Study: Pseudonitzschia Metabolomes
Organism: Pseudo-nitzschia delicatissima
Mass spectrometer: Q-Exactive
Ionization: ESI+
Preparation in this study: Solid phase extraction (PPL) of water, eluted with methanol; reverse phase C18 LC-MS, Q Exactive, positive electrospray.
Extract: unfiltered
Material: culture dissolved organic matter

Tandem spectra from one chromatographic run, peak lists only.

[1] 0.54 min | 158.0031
78.9972 = 6; 97.0077 = 43; 106.9920 = 36; 125.0026 = 100

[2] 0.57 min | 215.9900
157.0264 = 12; 192.9774 = 100; 210.9880 = 27

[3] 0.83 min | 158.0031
78.9973 = 6; 97.0078 = 43; 106.9921 = 34; 125.0027 = 100

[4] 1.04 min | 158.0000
78.9973 = 6; 97.0077 = 43; 106.9920 = 35; 125.0026 = 100

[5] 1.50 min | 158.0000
78.9973 = 6; 97.0078 = 43; 106.9921 = 35; 112.0759 = 6; 125.0027 = 100

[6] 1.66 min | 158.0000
78.9973 = 6; 97.0078 = 41; 106.9921 = 35; 112.0758 = 13; 116.0707 = 4; 125.0027 = 100

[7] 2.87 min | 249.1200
203.1190 = 6; 216.0897 = 8; 231.1132 = 100; 249.1240 = 44

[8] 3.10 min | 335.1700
303.1409 = 100; 317.1572 = 47; 335.1667 = 77

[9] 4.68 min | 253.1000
107.0469 = 100; 177.0890 = 23; 193.0849 = 5; 195.0997 = 9; 207.1375 = 4; 235.1308 = 4

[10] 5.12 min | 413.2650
110.0715 = 7; 123.0796 = 3; 124.0874 = 8; 185.1290 = 64; 201.0909 = 3; 243.1022 = 3; 283.1232 = 3; 341.2450 = 3; 413.2656 = 100

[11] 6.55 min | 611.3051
104.1070 = 13; 160.0813 = 4; 176.8005 = 3; 184.0733 = 49; 185.0764 = 4; 379.0386 = 4; 401.1706 = 5; 486.1607 = 4; 583.4969 = 3; 611.3085 = 100

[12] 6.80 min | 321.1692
109.0650 = 11; 109.1014 = 9; 121.1011 = 14; 149.0963 = 10; 233.1535 = 11; 243.1387 = 10; 261.1482 = 16; 285.1481 = 11; 303.1581 = 15; 321.1681 = 100

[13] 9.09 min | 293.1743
81.0338 = 54; 81.0702 = 12; 95.0856 = 11; 123.0807 = 19; 137.0599 = 25; 149.0961 = 15; 161.0961 = 16; 261.1482 = 18; 275.2007 = 14; 293.1728 = 100

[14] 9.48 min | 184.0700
86.0966 = 40; 98.9845 = 2; 113.9639 = 11; 114.9659 = 8; 125.0000 = 27; 131.9746 = 6; 132.9768 = 4; 142.9605 = 2; 160.9716 = 2; 184.0737 = 100

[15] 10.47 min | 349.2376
93.0698 = 11; 107.0855 = 10; 135.1170 = 19; 149.0962 = 9; 153.1277 = 13; 163.0757 = 26; 231.1594 = 18; 261.1848 = 26; 317.2112 = 45; 349.2356 = 100

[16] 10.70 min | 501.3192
171.0063 = 2; 189.0161 = 9; 197.1166 = 1; 197.1513 = 14; 241.0715 = 2; 312.1807 = 2; 337.1973 = 3; 345.1306 = 1; 345.1679 = 18; 501.3226 = 100

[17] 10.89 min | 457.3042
181.0475 = 2; 208.1334 = 2; 226.1442 = 2; 236.1649 = 7; 263.1751 = 3; 285.1576 = 4; 293.1722 = 25; 345.1793 = 21; 397.2823 = 5; 457.3060 = 100

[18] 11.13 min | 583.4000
205.1227 = 15; 214.1230 = 16; 232.1335 = 28; 242.1182 = 20; 260.1282 = 57; 278.1387 = 100; 296.1500 = 15; 320.1504 = 9; 334.2017 = 15; 352.2121 = 20

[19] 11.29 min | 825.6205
242.1540 = 27; 260.1641 = 15; 261.1481 = 7; 270.1488 = 23; 288.1591 = 30; 306.1700 = 25; 316.1547 = 19; 334.1651 = 66; 352.1762 = 100; 404.2077 = 9

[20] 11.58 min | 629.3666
248.1287 = 12; 249.1320 = 11; 250.1351 = 3; 266.1378 = 11; 267.1414 = 15; 268.1458 = 4; 284.1494 = 5; 285.1514 = 5; 569.4235 = 4; 629.3656 = 100

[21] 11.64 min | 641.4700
171.0654 = 15; 216.1386 = 18; 234.1492 = 22; 235.1333 = 15; 262.1439 = 14; 280.1542 = 75; 298.1646 = 51; 317.1857 = 20; 335.1965 = 37; 477.3191 = 100

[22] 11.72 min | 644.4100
213.0762 = 6; 242.1182 = 6; 260.1286 = 11; 278.1389 = 17; 360.1422 = 6; 389.1939 = 7; 412.2474 = 7; 472.2669 = 14; 584.3936 = 23; 644.4141 = 100

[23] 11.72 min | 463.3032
90.9767 = 88; 139.0391 = 25; 149.0236 = 9; 158.9644 = 51; 226.9512 = 22; 340.9543 = 5; 351.1784 = 18; 376.9297 = 5; 388.8517 = 5; 463.3018 = 100

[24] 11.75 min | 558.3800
197.0810 = 22; 206.1174 = 8; 218.9197 = 5; 234.1127 = 12; 252.1231 = 16; 334.1254 = 6; 386.2293 = 9; 446.2519 = 21; 498.3552 = 12; 558.3759 = 100

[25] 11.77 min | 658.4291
228.1387 = 10; 246.1490 = 18; 256.1332 = 6; 274.1440 = 8; 292.1544 = 24; 310.1650 = 7; 426.2617 = 6; 486.2809 = 8; 598.4083 = 14; 658.4319 = 100

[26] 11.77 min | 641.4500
153.0549 = 6; 171.0654 = 21; 205.1702 = 14; 271.1802 = 6; 317.1861 = 10; 335.1967 = 23; 365.1938 = 6; 417.2977 = 8; 477.3192 = 100; 641.4444 = 63

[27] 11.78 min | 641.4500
171.0654 = 22; 205.1703 = 14; 271.1807 = 6; 305.1722 = 5; 317.1860 = 9; 335.1966 = 25; 365.1941 = 6; 417.2983 = 8; 477.3192 = 100; 641.4456 = 72

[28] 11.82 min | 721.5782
251.1640 = 11; 277.1791 = 5; 347.2926 = 6; 397.2753 = 100; 721.5790 = 79

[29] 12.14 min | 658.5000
82.9448 = 3; 140.8673 = 2; 181.1081 = 2; 209.8335 = 2; 227.0920 = 17; 317.8881 = 2; 386.1861 = 3; 434.2511 = 3; 546.3745 = 16; 658.5025 = 100

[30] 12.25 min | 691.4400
133.1008 = 4; 161.0958 = 4; 189.0907 = 5; 205.0866 = 16; 223.0968 = 7; 233.0816 = 7; 251.0918 = 100; 269.1017 = 6; 325.1638 = 6; 691.4363 = 66
